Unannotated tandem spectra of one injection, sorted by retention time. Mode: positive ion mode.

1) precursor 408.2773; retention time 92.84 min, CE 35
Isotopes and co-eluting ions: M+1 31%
m/z (Th),Height
243.3007,8
245.2787,8
247.0992,12
259.2516,8
281.2060,9
285.1296,10
287.2140,12
309.8993,8
318.8297,8
337.3306,21
339.7648,11
341.3299,12
358.9706,17
364.1372,10
372.6615,18
374.4101,8
390.2357,100
391.2789,22

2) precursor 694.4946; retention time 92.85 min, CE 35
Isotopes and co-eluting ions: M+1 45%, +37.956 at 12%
m/z (Th),Height
607.1260,5
663.3672,100

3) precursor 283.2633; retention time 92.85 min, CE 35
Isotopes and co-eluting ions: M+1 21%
m/z (Th),Height
100.8782,8
110.8861,4
123.0619,4
134.9975,15
142.9673,4
149.0581,7
150.9525,5
171.1868,4
177.2110,4
191.1522,7
219.0071,4
225.0801,13
237.0374,5
239.2778,6
240.9625,5
242.1147,5
247.2797,58
265.2305,100

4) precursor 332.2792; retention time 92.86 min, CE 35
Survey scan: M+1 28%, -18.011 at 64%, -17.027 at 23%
m/z (Th),Height
149.1849,5
153.0129,5
161.1770,7
178.0594,6
188.1409,6
213.0946,6
224.9497,10
227.2291,13
230.7956,5
240.9877,23
255.0617,12
257.8205,23
279.2695,86
283.3015,26
284.2442,11
300.8094,18
314.1500,100
314.8424,30

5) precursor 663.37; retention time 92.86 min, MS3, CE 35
m/z (Th),Height
495.3033,18
551.3626,45
607.3679,100

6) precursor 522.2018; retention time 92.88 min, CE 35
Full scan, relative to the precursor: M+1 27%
m/z (Th),Height
209.1102,26
211.9536,5
263.8485,9
319.3697,11
322.0124,10
324.7085,4
369.2411,5
373.3913,11
385.3768,5
386.1146,11
468.3254,7
473.1976,14
476.3505,22
477.0841,14
491.1602,100
502.3204,18
503.6141,13
504.7023,25

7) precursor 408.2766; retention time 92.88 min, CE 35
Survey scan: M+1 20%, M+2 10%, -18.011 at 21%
m/z (Th),Height
163.0379,12
173.1600,6
183.1962,15
203.0033,17
203.9930,8
236.0426,10
243.1614,42
264.8042,12
274.2394,19
287.1877,14
304.2315,10
314.3134,6
343.0031,9
359.3294,22
363.7292,5
377.3177,11
390.1510,76
391.0728,100

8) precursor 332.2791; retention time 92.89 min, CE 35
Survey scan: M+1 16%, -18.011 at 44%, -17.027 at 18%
m/z (Th),Height
135.1797,74
150.0091,13
203.1801,13
219.2203,44
235.0810,19
255.2407,26
281.0041,29
301.3488,63
314.9971,100

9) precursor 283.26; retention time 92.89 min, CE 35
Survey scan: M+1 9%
m/z (Th),Height
94.9982,5
100.9569,11
108.9978,8
110.9212,7
120.9655,13
123.0106,9
124.9939,6
134.9532,23
136.9731,9
149.0960,7
165.0695,6
177.2012,10
191.0978,6
225.0076,11
236.8812,5
239.1657,9
247.2625,59
265.2274,100

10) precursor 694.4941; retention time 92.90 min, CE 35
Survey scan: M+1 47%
m/z (Th),Height
607.3756,6
663.4290,100

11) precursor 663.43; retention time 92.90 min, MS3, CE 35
m/z (Th),Height
551.4230,37
583.9650,6
607.4042,100

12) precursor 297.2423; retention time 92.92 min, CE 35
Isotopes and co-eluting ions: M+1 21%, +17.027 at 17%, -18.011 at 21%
m/z (Th),Height
138.9255,4
153.0487,3
239.1641,10
255.1902,4
261.0640,5
279.2201,100

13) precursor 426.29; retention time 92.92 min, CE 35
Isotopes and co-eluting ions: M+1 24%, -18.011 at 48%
m/z (Th),Height
130.9092,5
137.0231,30
177.9637,16
184.1205,13
211.0859,49
237.2599,28
273.2121,37
304.0517,14
334.3258,17
354.0938,38
367.0073,13
369.3141,71
373.1181,30
379.4643,13
389.9472,13
390.7862,67
408.1638,100
409.2964,7

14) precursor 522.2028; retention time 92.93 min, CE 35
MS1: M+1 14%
m/z (Th),Height
174.9888,47
208.8008,14
265.0519,12
265.8792,51
295.3106,12
325.1204,40
328.8445,22
335.9117,18
419.4526,33
421.0136,12
473.2022,16
476.1583,14
479.3693,8
486.9235,38
491.0108,100
493.4941,20
503.5485,52
504.3942,19

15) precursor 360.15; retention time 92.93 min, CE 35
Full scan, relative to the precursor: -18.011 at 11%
m/z (Th),Height
127.0093,3
163.1047,4
198.0208,3
251.2484,22
252.2657,14
265.3166,11
266.2758,4
288.9925,11
323.3576,5
324.9291,72
328.9622,3
341.2823,100
342.2402,62
343.3205,7

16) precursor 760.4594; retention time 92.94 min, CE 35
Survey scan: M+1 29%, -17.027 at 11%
m/z (Th),Height
254.3136,6
417.0013,5
479.1783,5
501.5998,5
595.2529,11
639.2956,7
664.1381,10
741.8255,4
743.3580,100

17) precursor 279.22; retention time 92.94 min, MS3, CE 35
m/z (Th),Height
96.8817,12
108.9592,19
119.0903,12
133.4136,10
145.0048,11
147.2404,14
148.9955,10
160.7523,9
168.9765,42
183.0320,30
203.0663,52
221.2430,100
223.0917,10
235.4727,20
237.3807,35
243.3148,23
260.6280,12
261.2726,59

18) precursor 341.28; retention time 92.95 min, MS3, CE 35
m/z (Th),Height
109.1456,11
120.8870,13
134.8775,58
146.9770,17
159.1519,33
172.9498,38
197.0149,12
201.2186,13
221.3758,22
233.2187,79
241.1215,16
247.3610,32
251.2899,100
323.1174,9

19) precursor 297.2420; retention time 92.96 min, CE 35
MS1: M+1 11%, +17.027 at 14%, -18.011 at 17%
m/z (Th),Height
139.0642,4
196.9516,6
221.1946,5
237.2374,5
239.0401,12
261.0616,5
279.1619,100

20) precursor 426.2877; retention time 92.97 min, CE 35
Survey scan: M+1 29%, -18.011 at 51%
m/z (Th),Height
171.0950,7
246.2289,7
281.1864,9
336.2061,38
354.3036,15
357.2575,26
359.3439,9
368.0959,7
372.2530,9
378.2448,16
381.3031,13
385.0157,20
390.3305,9
391.1733,15
398.4356,16
408.3685,100
409.3455,8
418.2389,15

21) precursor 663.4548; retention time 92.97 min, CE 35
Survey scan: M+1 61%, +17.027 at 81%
m/z (Th),Height
495.3281,7
551.4135,43
607.3478,100

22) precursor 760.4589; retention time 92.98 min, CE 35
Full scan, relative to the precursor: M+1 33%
m/z (Th),Height
255.0350,3
265.1251,4
365.2595,4
373.2261,7
418.8974,3
443.3704,3
611.1964,3
639.2589,22
655.5919,7
702.9399,5
720.0750,6
729.5099,5
743.3024,100

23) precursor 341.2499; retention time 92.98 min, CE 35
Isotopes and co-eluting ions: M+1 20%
m/z (Th),Height
109.0929,4
307.2961,8
325.3223,100

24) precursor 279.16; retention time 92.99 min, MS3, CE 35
m/z (Th),Height
84.9211,8
92.8975,8
95.0989,8
97.1180,25
108.9525,12
119.0662,7
121.3659,5
135.2141,8
147.1122,9
149.0397,31
151.2712,9
169.0095,16
221.0170,29
237.2788,54
251.0945,5
255.0173,6
261.3330,100

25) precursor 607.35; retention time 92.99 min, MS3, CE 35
m/z (Th),Height
495.4120,22
551.3466,100

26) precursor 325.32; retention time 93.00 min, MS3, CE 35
m/z (Th),Height
94.8293,10
107.1310,5
116.8753,8
122.9634,6
145.0848,6
151.1000,5
157.1021,8
159.2059,6
171.0888,17
179.1419,13
181.0814,11
187.2843,10
247.3082,45
253.2694,4
283.0377,7
297.4177,9
305.4351,3
307.3419,100

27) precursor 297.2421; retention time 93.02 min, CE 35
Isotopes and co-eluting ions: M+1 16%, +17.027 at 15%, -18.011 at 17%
m/z (Th),Height
139.0227,5
221.1185,6
237.2759,3
239.1622,13
279.1331,100

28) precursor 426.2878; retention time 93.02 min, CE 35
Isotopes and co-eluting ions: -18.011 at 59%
m/z (Th),Height
160.8963,20
169.0221,13
217.2222,15
237.2115,7
262.9943,13
264.2891,14
267.2418,23
271.1965,6
281.1212,11
322.1929,8
326.2244,20
357.2942,11
380.1628,7
391.4632,9
395.6797,37
396.2798,9
408.2324,100
409.0310,14

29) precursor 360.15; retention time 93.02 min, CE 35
m/z (Th),Height
105.0780,6
121.0431,3
163.0396,6
179.1210,5
198.0342,4
210.9774,4
235.2644,6
265.3227,11
315.3919,4
323.3499,5
324.9120,100
329.2760,3
341.2783,93
342.2870,99
343.2285,5

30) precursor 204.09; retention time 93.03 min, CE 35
m/z (Th),Height
95.9628,17
113.9653,65
126.0048,21
138.0058,21
143.9654,13
149.9729,8
156.0432,21
167.9973,100
186.0242,34

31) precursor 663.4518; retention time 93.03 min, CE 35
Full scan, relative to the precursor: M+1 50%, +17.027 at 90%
m/z (Th),Height
495.1495,5
551.3611,46
607.3725,100

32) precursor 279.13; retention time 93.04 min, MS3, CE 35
m/z (Th),Height
107.1219,8
109.0531,14
113.0060,12
122.8263,11
133.0165,10
146.9941,10
148.5454,8
154.8116,13
165.2096,9
169.0993,49
179.1489,10
181.1859,9
182.9756,35
203.2190,18
221.1370,67
237.2502,59
243.2455,46
261.2385,100

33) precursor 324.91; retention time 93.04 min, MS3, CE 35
m/z (Th),Height
125.8628,100

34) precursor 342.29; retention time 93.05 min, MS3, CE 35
m/z (Th),Height
165.9400,15
251.2584,38
259.2629,13
324.3896,100

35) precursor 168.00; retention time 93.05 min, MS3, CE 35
m/z (Th),Height
109.9118,77
121.9373,5
124.1783,5
125.9711,88
126.9604,23
138.1084,43
139.8661,19
150.0813,100

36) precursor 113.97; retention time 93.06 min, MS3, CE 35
m/z (Th),Height
95.9008,100

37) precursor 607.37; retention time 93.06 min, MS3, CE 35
m/z (Th),Height
216.6520,3
495.3424,40
551.3943,100

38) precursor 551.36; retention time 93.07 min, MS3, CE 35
m/z (Th),Height
200.3062,4
384.4347,3
439.2786,3
495.4088,100

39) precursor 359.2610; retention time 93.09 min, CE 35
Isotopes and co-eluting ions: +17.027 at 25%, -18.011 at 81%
m/z (Th),Height
132.9836,4
135.0646,4
232.9862,5
247.2011,5
251.2285,42
265.2602,19
315.3351,8
340.7038,9
341.3336,100

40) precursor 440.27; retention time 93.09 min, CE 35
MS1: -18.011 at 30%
m/z (Th),Height
150.8731,6
181.1990,11
231.0767,6
259.3093,7
261.1296,6
299.9852,7
346.4136,6
353.3022,9
369.2731,6
370.9853,6
372.2265,5
386.9519,19
390.7350,5
394.0973,12
395.3618,10
396.0909,10
405.1659,32
422.1840,100

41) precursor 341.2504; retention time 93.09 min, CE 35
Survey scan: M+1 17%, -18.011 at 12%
m/z (Th),Height
107.0655,4
121.0519,4
135.1154,5
143.0625,7
158.8613,4
173.0681,9
175.1016,4
187.1303,7
247.2080,8
299.2290,5
305.3501,8
323.3615,100

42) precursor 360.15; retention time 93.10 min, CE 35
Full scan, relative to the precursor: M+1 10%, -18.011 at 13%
m/z (Th),Height
149.1295,3
165.1880,5
179.9310,4
197.9744,3
248.2403,4
251.2375,38
252.2753,12
265.1883,16
269.2126,4
288.9484,7
306.8246,5
311.0069,6
324.7682,100
341.2734,100
342.2742,78

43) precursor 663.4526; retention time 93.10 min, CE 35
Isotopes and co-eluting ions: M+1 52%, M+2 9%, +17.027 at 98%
m/z (Th),Height
551.2686,45
607.3431,100

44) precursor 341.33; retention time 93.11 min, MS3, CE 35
m/z (Th),Height
123.2207,9
135.0858,7
149.2292,8
159.0765,18
162.9830,9
173.1452,15
177.1738,7
184.9161,11
187.0803,14
215.2610,11
233.2483,56
247.3978,23
251.2825,100
269.3451,7
281.1231,8
305.3993,13
323.2062,82
337.1953,9

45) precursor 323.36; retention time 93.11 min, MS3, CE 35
m/z (Th),Height
115.0788,11
133.0144,9
135.0268,24
143.0475,15
155.0753,21
157.0241,19
161.0699,12
169.0289,20
193.1425,18
205.2225,9
225.1102,11
245.2920,42
247.3113,44
267.1132,10
287.3713,11
295.3123,18
305.3220,100
307.4205,10

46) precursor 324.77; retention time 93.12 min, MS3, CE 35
m/z (Th),Height
288.9709,100

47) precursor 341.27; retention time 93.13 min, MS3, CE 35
m/z (Th),Height
109.0906,10
119.1308,24
121.0686,36
134.9612,18
147.1517,16
149.0984,17
159.1236,64
163.3678,11
215.2674,15
217.1525,57
219.0821,16
231.2167,19
233.3032,96
247.2046,40
251.2758,100
285.1086,24
297.0861,12
323.3884,84

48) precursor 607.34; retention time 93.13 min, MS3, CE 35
m/z (Th),Height
495.2736,33
551.4124,100

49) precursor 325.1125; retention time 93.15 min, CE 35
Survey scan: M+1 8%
m/z (Th),Height
162.8016,8
253.0443,7
258.7410,9
268.1527,100
269.2493,41
271.0335,14
289.0274,42
306.7556,6
307.3633,9

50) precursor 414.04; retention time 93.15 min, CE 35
m/z (Th),Height
268.7521,3
294.0767,10
306.0585,4
324.0436,100
395.2033,13
396.0638,28

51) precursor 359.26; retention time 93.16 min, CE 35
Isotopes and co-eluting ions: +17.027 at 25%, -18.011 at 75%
m/z (Th),Height
251.2445,29
265.2399,11
315.3681,3
341.3561,100

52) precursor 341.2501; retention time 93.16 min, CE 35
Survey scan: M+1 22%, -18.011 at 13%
m/z (Th),Height
108.9746,3
149.0609,4
159.1298,4
173.0487,7
210.8387,4
247.0059,4
281.1915,4
295.3282,3
305.3225,7
323.2859,100

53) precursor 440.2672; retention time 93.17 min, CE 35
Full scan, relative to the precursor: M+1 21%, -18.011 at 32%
m/z (Th),Height
158.9621,9
206.9513,7
209.1931,9
234.0209,13
249.1379,9
290.2518,11
310.9274,7
314.2425,8
330.3111,7
339.3053,11
364.2256,10
369.3931,17
374.6642,19
386.8038,12
392.9843,10
411.4956,14
421.3430,19
422.0815,100

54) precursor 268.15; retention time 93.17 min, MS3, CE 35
m/z (Th),Height
184.1573,4
212.1013,100
252.2958,6

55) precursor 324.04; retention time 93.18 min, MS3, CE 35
m/z (Th),Height
185.8278,3
204.0844,5
215.8602,4
227.9790,6
233.9417,90
239.9333,12
251.8765,6
263.9384,7
270.0353,13
287.9550,100
306.0876,18

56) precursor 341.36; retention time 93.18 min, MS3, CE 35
m/z (Th),Height
85.7614,8
121.1111,37
135.0778,22
149.0389,22
159.1012,26
201.1556,9
213.0190,11
215.2329,13
231.4213,13
233.1450,100
242.9878,14
245.3261,10
247.3995,13
251.3432,46
257.1035,20
299.4457,13
305.3295,17
323.2961,60

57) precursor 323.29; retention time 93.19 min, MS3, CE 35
m/z (Th),Height
107.0531,15
116.9823,10
142.8444,16
155.3329,42
169.1094,52
183.1268,18
193.1726,16
197.0216,34
205.1931,24
211.2254,11
229.3076,13
239.2951,13
245.3331,31
247.1492,14
277.2601,18
285.1759,23
295.4065,17
305.1212,100

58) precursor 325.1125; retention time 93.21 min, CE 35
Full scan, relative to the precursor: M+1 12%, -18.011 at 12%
m/z (Th),Height
144.9095,4
162.8983,6
246.9742,4
252.8583,7
258.7637,6
268.1458,100
269.1960,43
271.0062,12
288.1245,4
288.8317,44
307.0933,14

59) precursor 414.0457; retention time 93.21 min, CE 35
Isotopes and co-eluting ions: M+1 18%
m/z (Th),Height
157.9415,8
241.0495,7
242.0549,4
243.0474,7
264.9556,4
275.1694,7
294.0373,32
303.1468,8
324.0685,100
325.2132,13
357.7169,10
366.9976,12
368.1578,5
377.1177,8
378.2102,16
382.3139,7
395.1665,13
396.2144,52

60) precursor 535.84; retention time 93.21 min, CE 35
m/z (Th),Height
353.3685,22
388.9038,19
398.9292,20
431.1427,24
434.4342,20
447.2562,6
454.3133,6
486.1041,7
503.6514,55
517.4711,100
518.6019,77
519.6147,13

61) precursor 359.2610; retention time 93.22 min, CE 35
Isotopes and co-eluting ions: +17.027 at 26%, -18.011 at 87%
m/z (Th),Height
247.1876,7
251.3168,29
265.2460,18
340.7675,6
341.3830,100

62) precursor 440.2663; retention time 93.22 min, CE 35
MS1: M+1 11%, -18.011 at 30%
m/z (Th),Height
197.2191,7
296.9861,11
327.1482,14
353.2201,28
365.8658,11
375.0093,8
384.1393,9
386.8301,10
390.8871,10
392.2158,9
394.2894,20
404.4233,11
405.0988,22
409.3945,11
421.4395,24
422.2516,100
423.0754,19
431.3587,16

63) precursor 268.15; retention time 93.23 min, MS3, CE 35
m/z (Th),Height
212.1434,100
252.1447,10

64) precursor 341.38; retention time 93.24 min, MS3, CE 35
m/z (Th),Height
106.9476,9
109.0469,8
121.2093,15
134.9324,24
149.1047,41
158.8518,28
165.0034,11
173.0142,7
175.2142,7
187.0186,23
229.1078,8
233.1596,100
241.2728,7
247.2560,62
251.3547,83
287.2823,14
314.4603,21
323.2251,45

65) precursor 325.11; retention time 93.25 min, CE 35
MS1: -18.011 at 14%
m/z (Th),Height
127.0132,3
163.0125,8
212.1927,4
258.2150,7
258.8680,8
268.1732,100
269.2400,51
271.0392,15
288.1497,8
288.8938,56
307.1337,24

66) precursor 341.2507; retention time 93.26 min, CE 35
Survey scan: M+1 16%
m/z (Th),Height
142.9313,3
158.8268,4
169.1136,4
172.9765,6
183.1119,3
210.9678,6
247.2456,6
305.1640,6
323.2740,100

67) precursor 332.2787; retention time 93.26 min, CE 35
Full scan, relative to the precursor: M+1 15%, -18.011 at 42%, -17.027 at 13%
m/z (Th),Height
109.0305,81
119.1365,31
130.8929,18
155.0563,41
163.2014,27
173.1749,44
224.9882,49
243.2059,49
274.0292,34
296.8959,39
301.2464,100

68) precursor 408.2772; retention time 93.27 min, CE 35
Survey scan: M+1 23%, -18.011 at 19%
m/z (Th),Height
138.9762,9
215.1690,10
239.1527,21
247.0362,12
261.2450,16
278.2106,11
279.2040,9
310.1587,16
311.2913,15
318.9632,23
341.2506,31
343.2959,17
359.3017,40
366.2831,11
372.9819,46
388.8081,10
390.4185,100
391.2533,44

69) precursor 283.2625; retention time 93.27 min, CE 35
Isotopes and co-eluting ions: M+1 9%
m/z (Th),Height
95.0462,8
96.8537,5
100.8889,11
107.0234,7
108.9918,6
120.9765,7
123.1377,6
135.0375,16
153.1876,4
154.8358,5
167.1216,7
213.0611,7
219.1877,5
225.0352,10
227.1242,10
239.2732,14
247.2475,50
265.1632,100

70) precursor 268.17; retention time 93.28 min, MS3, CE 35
m/z (Th),Height
212.1631,100
252.2057,7

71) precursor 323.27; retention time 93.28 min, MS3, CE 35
m/z (Th),Height
94.8131,15
108.8645,9
143.0850,10
153.0578,8
154.9756,18
161.0901,11
162.1947,13
164.9722,16
168.9745,28
183.0606,31
213.2007,17
229.4259,7
243.4215,8
245.3998,20
247.1904,34
277.3784,12
295.1948,37
305.2930,100

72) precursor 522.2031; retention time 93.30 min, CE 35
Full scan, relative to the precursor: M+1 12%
m/z (Th),Height
284.3512,11
324.8038,7
366.3748,7
398.1518,16
453.0499,24
485.6931,25
486.5651,36
490.9426,13
492.6011,18
494.2836,9
504.1245,100
505.1230,32

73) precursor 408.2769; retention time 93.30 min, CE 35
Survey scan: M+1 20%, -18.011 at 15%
m/z (Th),Height
177.1109,12
184.8948,15
189.1812,13
207.2629,16
219.1673,12
229.1768,12
236.2367,34
265.1661,18
286.9926,28
302.9470,13
319.0006,56
341.3727,22
342.8837,29
359.1559,63
372.8707,80
377.3218,32
390.2332,100
391.2901,24

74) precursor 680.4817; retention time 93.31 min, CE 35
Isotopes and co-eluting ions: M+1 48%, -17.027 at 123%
m/z (Th),Height
271.0537,17
316.0574,16
387.3361,17
448.6614,42
453.4980,13
464.4858,14
499.3325,60
550.6617,13
577.1027,52
582.3088,27
597.8303,16
605.9576,16
613.4656,29
631.2218,17
634.2215,15
635.6166,24
661.9875,45
663.3927,100

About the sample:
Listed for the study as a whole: food metagenome, blank sample
Instrument: LTQ-FT (Thermo Fisher Scientific)
Sample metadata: organism: food metagenome; food: Honey
Dataset: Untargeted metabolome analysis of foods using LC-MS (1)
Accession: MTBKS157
